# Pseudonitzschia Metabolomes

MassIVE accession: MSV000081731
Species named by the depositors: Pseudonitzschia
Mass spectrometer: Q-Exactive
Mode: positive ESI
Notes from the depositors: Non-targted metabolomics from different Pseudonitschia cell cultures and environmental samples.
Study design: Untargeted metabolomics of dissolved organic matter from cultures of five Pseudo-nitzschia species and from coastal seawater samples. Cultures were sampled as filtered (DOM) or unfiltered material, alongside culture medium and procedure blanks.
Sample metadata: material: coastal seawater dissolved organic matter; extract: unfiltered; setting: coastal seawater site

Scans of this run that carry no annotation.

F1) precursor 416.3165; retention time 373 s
MZ	Relative intensity
81.0702	0.01
160.1123	0.05
184.1122	0.02
186.1281	0.23
188.1437	0.02
200.1429	0.01
212.1441	0.02
214.1591	0.01
215.1674	0.01
226.1597	0.10
228.1751	0.02
380.2940	0.02
398.3081	0.02
416.3175	1.00

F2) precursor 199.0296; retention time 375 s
MZ	Relative intensity
78.9973	0.04
97.0077	0.18
106.9920	0.41
125.0026	1.00
148.0187	0.03
158.0031	0.45
176.0136	0.29

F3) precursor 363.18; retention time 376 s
MZ	Relative intensity
105.0701	0.19
107.0859	0.16
119.0858	0.18
135.0808	0.17
145.1015	0.19
157.1015	0.19
257.1548	0.21
271.1687	0.16
299.1642	0.37
317.1755	0.28
327.1593	0.28
345.1333	0.20
345.1704	0.47
363.1799	1.00

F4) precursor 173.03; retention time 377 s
MZ	Relative intensity
99.0034	0.11
122.0194	0.64
132.0037	0.21
150.0144	1.00
173.0303	0.04

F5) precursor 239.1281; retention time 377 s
MZ	Relative intensity
85.0286	0.83
95.0857	0.42
97.0650	0.35
107.0857	0.44
125.0964	1.00
137.0963	0.85
139.0756	0.36
161.0965	0.44
163.0757	0.35
179.1070	0.68
197.1175	0.31
203.1070	0.29
221.1177	0.74
239.1279	0.62

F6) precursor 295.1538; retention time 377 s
MZ	Relative intensity
99.0443	0.10
107.0857	0.05
111.0807	0.05
127.0392	1.00
137.0236	0.06
189.1279	0.05
203.1072	0.05
217.1224	0.05
221.1177	0.13
231.1384	0.07
259.1336	0.05
263.1277	0.15
277.1438	0.08
295.1523	0.32

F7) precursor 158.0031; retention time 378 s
MZ	Relative intensity
78.9972	0.09
97.0076	0.46
106.9919	0.45
125.0025	1.00
148.0185	0.03

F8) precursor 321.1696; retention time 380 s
MZ	Relative intensity
107.0859	0.21
109.0649	0.20
119.0857	0.19
133.1014	0.25
145.1016	0.21
159.1170	0.20
215.1437	0.21
243.1390	0.26
257.1541	0.31
261.1486	0.24
275.1642	0.28
285.1487	0.34
303.1591	0.61
321.1696	1.00

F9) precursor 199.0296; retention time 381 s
MZ	Relative intensity
78.9972	0.04
97.0077	0.18
106.9920	0.42
125.0026	1.00
148.0186	0.04
158.0031	0.46
176.0136	0.29

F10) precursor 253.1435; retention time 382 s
MZ	Relative intensity
99.0442	0.48
107.0857	0.42
133.1015	0.30
151.0756	0.26
161.0964	0.27
165.0913	0.27
175.1122	0.30
179.1068	0.33
183.1382	0.39
193.1227	0.56
211.0968	0.57
225.1489	1.00
235.1330	0.39
253.1434	0.78

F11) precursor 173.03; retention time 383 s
MZ	Relative intensity
99.0034	0.11
122.0194	0.65
132.0037	0.21
150.0143	1.00
173.0303	0.04

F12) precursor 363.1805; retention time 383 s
MZ	Relative intensity
93.0701	0.32
107.0856	0.31
119.0858	0.32
157.1017	0.34
171.1172	0.31
173.0964	0.33
257.1531	0.41
271.1675	0.31
281.1548	0.35
285.1483	0.33
299.1641	0.69
317.1753	0.43
327.1595	0.59
345.1705	1.00

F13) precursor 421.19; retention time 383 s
MZ	Relative intensity
93.0702	0.23
107.0858	0.35
109.0651	0.31
119.0858	0.33
121.0651	0.23
123.0805	0.24
145.1017	0.24
157.1017	0.26
311.1645	0.23
339.1595	0.25
357.1702	0.32
385.1627	0.28
403.1749	0.41
421.1847	1.00

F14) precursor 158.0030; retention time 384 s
MZ	Relative intensity
78.9972	0.10
97.0076	0.46
106.9919	0.46
125.0025	1.00
148.0185	0.03

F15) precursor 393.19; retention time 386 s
MZ	Relative intensity
81.0702	0.25
93.0701	0.30
95.0493	0.24
95.0859	0.24
109.0649	0.24
119.0860	0.30
121.0652	0.27
329.1380	0.24
329.1760	0.34
347.1482	0.23
357.1707	0.28
375.1392	0.32
375.1811	0.34
393.1910	1.00

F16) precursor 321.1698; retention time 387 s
MZ	Relative intensity
105.0701	0.18
119.0857	0.18
123.0442	0.20
145.1013	0.27
151.0756	0.20
219.1019	0.18
243.1382	0.22
257.1541	0.30
261.1488	0.41
275.1642	0.24
277.1432	0.21
285.1490	0.18
303.1591	0.69
321.1697	1.00

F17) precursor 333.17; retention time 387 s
MZ	Relative intensity
95.0492	0.15
107.0858	0.14
119.0856	0.15
145.1010	0.16
157.1015	0.16
171.1167	0.14
227.1436	0.15
269.1540	0.23
273.1489	0.16
287.1642	0.22
297.1486	0.14
315.1232	0.13
315.1588	0.34
333.1692	1.00

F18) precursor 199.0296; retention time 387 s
MZ	Relative intensity
78.9972	0.04
97.0077	0.19
106.9920	0.43
125.0026	1.00
148.0186	0.03
158.0031	0.45
176.0135	0.28

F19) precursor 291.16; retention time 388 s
MZ	Relative intensity
145.1014	0.07
146.0729	0.07
157.1014	0.06
171.1171	0.06
185.1328	0.05
189.1279	0.05
231.1373	0.07
245.1160	0.05
245.1537	0.08
246.0949	0.11
273.1114	0.06
273.1489	0.10
273.1849	0.07
291.1572	1.00

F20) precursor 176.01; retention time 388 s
MZ	Relative intensity
78.9973	0.04
97.0078	0.26
106.9921	0.37
125.0027	1.00
148.0187	0.08
158.0032	0.23
166.0294	0.06
176.0137	0.16

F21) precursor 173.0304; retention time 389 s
MZ	Relative intensity
99.0034	0.11
122.0194	0.66
132.0037	0.21
150.0144	1.00
173.0303	0.04

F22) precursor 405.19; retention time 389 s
MZ	Relative intensity
93.0701	0.06
95.0493	0.08
105.0702	0.08
107.0858	0.08
119.0853	0.07
123.0805	0.07
135.0808	0.07
295.1694	0.07
341.1762	0.11
359.1863	0.06
369.1699	0.07
387.1386	0.07
387.1817	0.11
405.1897	1.00

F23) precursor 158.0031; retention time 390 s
MZ	Relative intensity
78.9972	0.09
97.0076	0.46
106.9919	0.45
125.0025	1.00
148.0185	0.04

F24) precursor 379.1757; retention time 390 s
MZ	Relative intensity
107.0858	0.24
119.0858	0.25
133.1016	0.23
145.1016	0.23
159.1169	0.22
171.1170	0.23
255.1381	0.22
269.1535	0.25
297.1483	0.28
315.1591	0.39
333.1703	0.27
343.1548	0.31
361.1649	0.51
379.1741	1.00

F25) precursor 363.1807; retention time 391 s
MZ	Relative intensity
93.0701	0.54
109.0650	0.60
121.1013	0.59
145.1015	0.63
173.0963	0.55
255.1384	0.64
273.1491	0.53
283.1689	0.55
301.1437	0.72
301.1798	0.78
329.1378	0.56
329.1755	0.82
347.1493	0.97
347.1873	1.00

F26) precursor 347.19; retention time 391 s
MZ	Relative intensity
107.0858	0.13
119.0859	0.15
145.1013	0.12
157.1020	0.16
255.1381	0.16
269.1536	0.12
283.1330	0.12
283.1691	0.22
301.1439	0.18
301.1800	0.19
311.1644	0.18
329.1385	0.24
329.1754	0.28
347.1855	1.00

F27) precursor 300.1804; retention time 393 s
MZ	Relative intensity
97.0650	0.09
107.0857	0.08
113.0599	0.10
113.0963	0.20
155.1070	0.75
181.0863	0.23
181.1223	0.10
205.1228	0.08
207.1020	0.10
223.1334	0.38
225.1126	0.27
247.1332	0.07
265.1437	0.37
283.1541	1.00

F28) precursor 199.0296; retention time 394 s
MZ	Relative intensity
78.9972	0.04
97.0077	0.18
106.9920	0.42
125.0026	1.00
148.0186	0.04
158.0030	0.46
176.0135	0.29

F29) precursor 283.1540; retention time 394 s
MZ	Relative intensity
107.0857	0.48
111.0806	0.26
113.0599	0.49
125.0963	0.33
129.0547	0.23
163.1120	0.23
181.0863	1.00
181.1222	0.42
205.1226	0.27
207.1020	0.30
223.1333	0.88
225.1126	0.47
265.1436	0.57
283.1540	0.42

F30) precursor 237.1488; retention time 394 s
MZ	Relative intensity
93.0700	0.03
99.0442	0.03
109.0649	0.05
121.0649	0.05
131.0857	0.04
135.0806	0.05
137.0599	0.06
139.0755	0.03
159.1171	0.26
163.0756	0.09
177.1276	0.09
181.0861	0.16
219.1384	0.10
237.1488	1.00
